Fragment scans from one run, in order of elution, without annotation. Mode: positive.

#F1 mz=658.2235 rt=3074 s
**50-100%** 237.0789
**10-50%** 238.0795 / 239.0755
**0-10%** 163.0602 / 311.0978 / 312.0985 / 313.0952

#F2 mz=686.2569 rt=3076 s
**50-100%** 118.0498 / 184.0729
**10-50%** 119.0528 / 237.0779 / 355.0704 / 359.0307 / 361.0261
**0-10%** 121.9942 / 124.9983 / 262.7598 / 298.2798 / 299.3123 / 338.1334 / 341.0092 / 343.0150 / 373.0649 / 532.6171 / 562.4918

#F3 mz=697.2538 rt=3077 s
**50-100%** 573.4908
**10-50%** 571.6307 / 572.5126
**0-10%** 184.1925 / 336.2800 / 475.2231 / 550.5046 / 551.5131 / 574.5179 / 599.5693 / 634.4681 / 637.2729 / 638.4560 / 651.6016 / 679.1296 / 680.0123 / 680.7789

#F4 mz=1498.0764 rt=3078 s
**50-100%** 732.6685 / 766.6634
**10-50%** 733.6411 / 734.5890 / 746.7164 / 764.7604 / 765.7046 / 792.7556 / 915.9806 / 1131.2117 / 1132.1909
**0-10%** 707.9573 / 750.7493 / 754.7417 / 779.6923 / 780.6675 / 948.3167 / 1396.2059

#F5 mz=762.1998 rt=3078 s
**50-100%** 184.0523 / 355.0865 / 357.0969 / 371.1183 / 373.0924
**10-50%** 185.0251 / 356.0948 / 372.1111 / 429.1149 / 430.1365 / 431.1140 / 445.1468 / 446.1898 / 447.1355 / 577.5824 / 702.5289 / 703.5713 / 744.5862

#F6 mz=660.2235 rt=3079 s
**50-100%** 237.0791 / 238.0796 / 239.0757
**10-50%** 240.0768 / 241.0720
**0-10%** 163.0603 / 165.0569 / 181.0710 / 311.0978 / 312.0979 / 313.0952 / 314.0967 / 315.0937

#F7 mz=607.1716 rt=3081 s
**50-100%** 163.0604 / 237.0790
**10-50%** 149.0448 / 181.0709 / 225.0427 / 281.0511 / 299.0616 / 311.0980
**0-10%** 95.0856 / 109.1013 / 167.0551 / 184.0728 / 221.0844 / 241.0375 / 297.0465 / 341.0178 / 359.0293 / 385.1173

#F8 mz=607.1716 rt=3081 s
**50-100%** 162.9888 / 236.9927 / 311.0428 / 385.1037
**10-50%** 132.9379
**0-10%** 184.0509 / 207.0281 / 266.2538 / 267.2241 / 281.0222 / 311.8764 / 355.1050 / 429.1866 / 503.1381 / 589.5742

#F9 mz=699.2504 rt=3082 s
**50-100%** 389.1621 / 480.4548 / 504.2997 / 558.6168 / 681.6761 / 682.5515
**10-50%** 336.6562 / 362.3687 / 363.3282 / 388.3063 / 429.3441 / 481.3995 / 574.6423 / 575.6616 / 609.0381 / 636.6274 / 639.5462 / 640.9756

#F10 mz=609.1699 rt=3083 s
**50-100%** 163.0602
**10-50%** 149.0448 / 164.0599 / 165.0568 / 181.0709 / 184.0730 / 225.0421 / 237.0788 / 238.0797 / 239.0755 / 281.0509 / 299.0616 / 301.0579 / 311.0980 / 313.0941
**0-10%** 183.0674 / 221.0838 / 283.0490

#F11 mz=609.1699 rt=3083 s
**50-100%** 162.9887 / 237.0264 / 239.0301 / 313.0913 / 387.1141
**10-50%** 132.9998 / 163.9837 / 164.9985 / 238.0894 / 311.1651 / 312.1628 / 385.1048 / 386.1026
**0-10%** 184.0419 / 355.0528 / 357.0770 / 431.1808 / 591.5997

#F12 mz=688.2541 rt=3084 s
**50-100%** 611.1541 / 628.5647 / 629.5234
**10-50%** 431.1417 / 433.2780 / 564.6073 / 581.2404 / 610.3104 / 639.2244 / 670.5862
**0-10%** 184.0965 / 237.0860 / 355.0706 / 356.1461 / 371.2850 / 547.4683 / 593.1049 / 671.3406

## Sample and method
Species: Mus musculus
MS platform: LTQ Orbitrap Velos Pro
Preparation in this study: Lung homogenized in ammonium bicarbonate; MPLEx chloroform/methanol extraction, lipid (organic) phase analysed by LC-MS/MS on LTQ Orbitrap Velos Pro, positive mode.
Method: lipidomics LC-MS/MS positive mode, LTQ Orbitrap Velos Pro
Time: 7 days
Treatment: mock inoculation (PBS)
Material: lung
Dataset: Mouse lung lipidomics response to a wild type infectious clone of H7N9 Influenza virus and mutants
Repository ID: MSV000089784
